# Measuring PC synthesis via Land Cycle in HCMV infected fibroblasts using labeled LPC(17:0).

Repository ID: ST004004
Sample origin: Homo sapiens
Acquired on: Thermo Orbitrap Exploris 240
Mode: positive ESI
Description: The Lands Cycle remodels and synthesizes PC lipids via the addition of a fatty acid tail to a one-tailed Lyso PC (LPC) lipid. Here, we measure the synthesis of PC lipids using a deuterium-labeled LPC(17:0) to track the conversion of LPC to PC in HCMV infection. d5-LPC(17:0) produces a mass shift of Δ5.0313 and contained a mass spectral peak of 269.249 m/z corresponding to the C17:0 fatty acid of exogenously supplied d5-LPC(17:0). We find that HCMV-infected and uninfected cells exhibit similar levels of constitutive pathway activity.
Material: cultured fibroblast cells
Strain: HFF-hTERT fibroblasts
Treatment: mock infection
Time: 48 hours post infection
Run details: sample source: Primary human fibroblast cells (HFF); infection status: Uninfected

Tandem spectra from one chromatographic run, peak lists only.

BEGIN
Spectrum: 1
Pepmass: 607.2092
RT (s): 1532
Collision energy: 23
        Mass    Intensity
-------------------------
     71.0525          100
    110.0062           94
    121.9687           97
    355.0378           97
END

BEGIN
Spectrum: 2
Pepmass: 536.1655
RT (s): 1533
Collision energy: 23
        Mass    Intensity
-------------------------
     67.0373           35
    281.0521           92
    299.0619          100
    322.6889           39
    356.7430           41
    396.8404           40
    415.0367           84
    503.1051           68
END

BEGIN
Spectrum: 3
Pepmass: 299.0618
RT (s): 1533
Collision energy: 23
        Mass    Intensity
-------------------------
    103.1080           54
    156.9607           51
    225.1278           62
    299.0616          100
END

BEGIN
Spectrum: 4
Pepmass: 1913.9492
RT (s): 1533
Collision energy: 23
        Mass    Intensity
-------------------------
    170.0676           67
    208.5954           80
    245.8669           80
    267.8953           74
    294.1573           85
    304.4632          100
    346.3801           80
    494.3357           78
    664.6378           85
   1100.8995           99
   1424.9650           86
   1430.3177           98
   1769.8497           89
END

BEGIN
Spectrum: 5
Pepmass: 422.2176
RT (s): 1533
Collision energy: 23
        Mass    Intensity
-------------------------
     59.9943           76
     95.9439           87
    100.9330           78
    106.0051           87
    159.1630           79
    187.1434           77
    285.2632           94
    310.9158          100
END

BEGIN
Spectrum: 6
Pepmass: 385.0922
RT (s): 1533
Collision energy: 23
        Mass    Intensity
-------------------------
    202.0658           24
    211.0933           16
    220.9326           15
    248.0955           12
    289.9962           16
    385.0918          100
END

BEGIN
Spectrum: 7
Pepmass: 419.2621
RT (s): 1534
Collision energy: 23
        Mass    Intensity
-------------------------
     54.9777           99
     57.0692          100
     64.0337           82
     78.9174           91
     92.9576           87
    101.9555           88
    106.1394           84
    152.8092           85
    236.7711           94
    366.3615           87
END

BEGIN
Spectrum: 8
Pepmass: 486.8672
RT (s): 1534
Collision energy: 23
        Mass    Intensity
-------------------------
    227.9690           84
    228.9366           87
    261.0988           81
    317.1404          100
    462.0466           89
    465.1799           90
END

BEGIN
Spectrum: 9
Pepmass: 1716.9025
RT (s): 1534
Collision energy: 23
        Mass    Intensity
-------------------------
    162.1211           77
    162.7821           85
    233.6859           83
    238.1258           73
    264.3383           96
    297.7247           84
    316.9764           85
    360.0660           79
    490.8049           75
    692.6937           92
   1353.7219          100
   1665.0891          100
END

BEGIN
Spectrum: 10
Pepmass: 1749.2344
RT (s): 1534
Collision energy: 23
        Mass    Intensity
-------------------------
    169.0440           65
    195.5924           57
    202.0889          100
    205.7018           57
    218.8528           53
    224.7221           44
    334.4587           53
    368.9564           48
    371.1612           44
    484.8598           48
   1469.2034           53
   1582.8813           57
END

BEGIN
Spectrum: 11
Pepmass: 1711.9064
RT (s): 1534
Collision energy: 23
        Mass    Intensity
-------------------------
    183.1135           86
    232.7307           90
    383.2230           89
    688.3243          100
    712.3554           92
    757.4282           96
END

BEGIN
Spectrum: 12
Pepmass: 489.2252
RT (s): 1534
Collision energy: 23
        Mass    Intensity
-------------------------
     57.0227            9
     77.0693            9
    436.1639            9
    489.2249          100
END

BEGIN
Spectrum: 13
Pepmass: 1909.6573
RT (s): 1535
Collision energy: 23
        Mass    Intensity
-------------------------
    165.7482           58
    202.0890          100
    430.7805           53
    466.3078           65
   1047.4927           59
   1134.9824           55
   1450.1013           63
END

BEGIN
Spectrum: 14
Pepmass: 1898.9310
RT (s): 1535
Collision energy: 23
        Mass    Intensity
-------------------------
    150.5068           88
    181.0913           81
    263.7430           81
    664.6151           83
    860.6268          100
END

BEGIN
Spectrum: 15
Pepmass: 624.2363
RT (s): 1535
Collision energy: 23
        Mass    Intensity
-------------------------
     99.0064           45
    202.0891          100
    374.9121           52
    466.4345           60
END

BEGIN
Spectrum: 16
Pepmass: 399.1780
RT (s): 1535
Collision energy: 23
        Mass    Intensity
-------------------------
     75.8957            3
     99.0837            3
    186.1031            3
    225.1765            3
    284.1391            3
    302.9799            2
    336.7735            3
    399.1776          100
END

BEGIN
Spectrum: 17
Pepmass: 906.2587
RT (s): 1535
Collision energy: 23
        Mass    Intensity
-------------------------
    107.9672           36
    235.2903           29
    250.8681           39
    355.0714          100
    381.3592           31
    429.0906           51
    844.0112           34
END

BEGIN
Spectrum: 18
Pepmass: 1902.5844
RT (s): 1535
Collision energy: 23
        Mass    Intensity
-------------------------
    152.7963           47
    202.0889          100
    541.0825           56
    552.2423           53
    628.1093           54
    631.0704           52
    760.3333           60
   1104.4183           53
   1145.8113           61
   1515.2925           53
END

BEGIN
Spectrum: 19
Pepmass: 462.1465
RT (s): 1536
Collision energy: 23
        Mass    Intensity
-------------------------
     52.0283           97
     57.9070           91
     65.9297           88
    135.0988          100
    135.1661           90
    163.8802           91
    212.1835           84
    337.3896           95
END

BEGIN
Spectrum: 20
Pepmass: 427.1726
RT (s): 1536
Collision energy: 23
        Mass    Intensity
-------------------------
     55.0042           21
    134.8477           18
    150.8692           18
    154.8665           19
    244.1981           19
    263.8173           16
    277.7765           18
    427.1720          100
END

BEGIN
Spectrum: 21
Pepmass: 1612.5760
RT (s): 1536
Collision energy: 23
        Mass    Intensity
-------------------------
    194.4407           54
    202.0889          100
    223.8392           49
    425.4466           58
    456.1633           56
    464.4119           55
   1112.5701           54
   1184.0127           54
   1601.1472           56
END

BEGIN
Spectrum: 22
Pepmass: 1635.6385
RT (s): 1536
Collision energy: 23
        Mass    Intensity
-------------------------
    153.9561           60
    154.6630           53
    159.3897           60
    202.0659           99
    202.0890          100
    233.5792           60
    234.5830           54
    267.6326           62
    341.5397           61
    381.3557           71
    381.3878           62
    478.0751           62
    954.7399           56
    988.6841           58
   1077.9766           65
   1205.3013           69
END

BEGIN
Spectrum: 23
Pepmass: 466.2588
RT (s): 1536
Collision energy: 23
        Mass    Intensity
-------------------------
     70.9496           75
     84.9356           66
    126.0723           73
    159.0269           62
    177.0478           73
    222.8977           74
    228.9397          100
    282.9914           66
    381.7148           75
END

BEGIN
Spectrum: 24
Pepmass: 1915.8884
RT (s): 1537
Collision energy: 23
        Mass    Intensity
-------------------------
    174.1667           77
    202.0659          100
    242.0952           70
    243.1429           84
    389.1643           68
    412.0768           70
    839.2371           68
   1668.6263           99
END

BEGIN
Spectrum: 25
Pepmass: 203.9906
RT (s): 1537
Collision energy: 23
        Mass    Intensity
-------------------------
     47.9821           20
     60.0899           19
     76.0079           19
     80.0418           18
    203.9905          100
END

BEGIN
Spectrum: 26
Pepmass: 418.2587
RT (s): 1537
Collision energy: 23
        Mass    Intensity
-------------------------
     67.0576           67
     83.8805           82
    224.7511           72
    282.9048          100
    350.8900           79
    414.8072           86
END

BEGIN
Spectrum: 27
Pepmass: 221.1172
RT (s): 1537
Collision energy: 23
        Mass    Intensity
-------------------------
     90.9767           20
     95.9155            5
    221.1171          100
END

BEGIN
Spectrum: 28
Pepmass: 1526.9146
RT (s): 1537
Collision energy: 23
        Mass    Intensity
-------------------------
    188.4586           89
    230.7592           79
    266.6339           95
    289.1095           96
    305.4559          100
    322.0262           81
    322.2382           77
    355.9583           75
    432.7638           91
    545.9841           85
    983.3290           93
   1198.0527           91
   1276.5586           94
END

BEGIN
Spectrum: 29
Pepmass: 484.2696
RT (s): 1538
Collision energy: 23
        Mass    Intensity
-------------------------
     72.0592           41
    122.1558           33
    147.1806           34
    147.8699           38
    207.1069           46
    484.2754          100
END

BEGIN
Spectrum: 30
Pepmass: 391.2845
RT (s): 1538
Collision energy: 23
        Mass    Intensity
-------------------------
     78.0387           81
     79.9984          100
     87.9820           78
    177.8620           83
    247.2371           80
    327.1658           83
END

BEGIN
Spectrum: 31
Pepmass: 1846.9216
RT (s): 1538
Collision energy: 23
        Mass    Intensity
-------------------------
    382.1052           87
   1067.3656          100
END

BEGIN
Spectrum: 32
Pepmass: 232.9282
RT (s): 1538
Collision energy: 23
        Mass    Intensity
-------------------------
     64.0003           67
     66.9201           66
     87.0643           76
     88.9783           72
    169.1040           64
    172.0384           76
    232.9282          100
END

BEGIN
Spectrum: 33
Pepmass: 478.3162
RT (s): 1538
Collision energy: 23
        Mass    Intensity
-------------------------
     60.0380           86
     68.0032           89
    179.2126           98
    211.0945           92
    445.8933          100
    450.8831           92
END

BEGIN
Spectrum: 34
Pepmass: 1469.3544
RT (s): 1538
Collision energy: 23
        Mass    Intensity
-------------------------
    156.1976           97
    254.8195           88
    492.7363           82
    580.4214           85
   1000.7028           85
   1402.3958          100
END

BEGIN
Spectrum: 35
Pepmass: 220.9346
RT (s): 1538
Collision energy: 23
        Mass    Intensity
-------------------------
     80.9341           12
     86.9905           14
     90.9766          100
    125.0589           12
    202.0657           20
END

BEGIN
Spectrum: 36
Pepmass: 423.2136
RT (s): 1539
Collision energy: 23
        Mass    Intensity
-------------------------
    185.2001            7
    300.1190            6
    418.6693            7
    423.2137          100
END

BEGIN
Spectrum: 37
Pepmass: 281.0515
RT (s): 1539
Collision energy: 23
        Mass    Intensity
-------------------------
    136.8688           46
    148.9812           43
    281.0515          100
END

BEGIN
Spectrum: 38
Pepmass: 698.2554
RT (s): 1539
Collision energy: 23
        Mass    Intensity
-------------------------
     74.9957           37
     76.1040           39
     76.9503           36
     88.9782           67
    111.9569           37
    112.9643           37
    155.8041           37
    184.8578           40
    202.0891           74
    221.0844           65
    239.0945           81
    295.1028          100
    336.6721           46
    369.1212           77
END

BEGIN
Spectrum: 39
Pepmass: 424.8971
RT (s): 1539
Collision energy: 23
        Mass    Intensity
-------------------------
    149.1628           79
    155.0452           95
    158.9125           90
    162.9756           75
    306.1853          100
    348.7332           86
END

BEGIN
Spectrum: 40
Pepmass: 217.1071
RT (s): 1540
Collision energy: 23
        Mass    Intensity
-------------------------
     78.8975           20
     92.8577           21
    155.0698           26
    202.0886           22
    217.1065          100
END
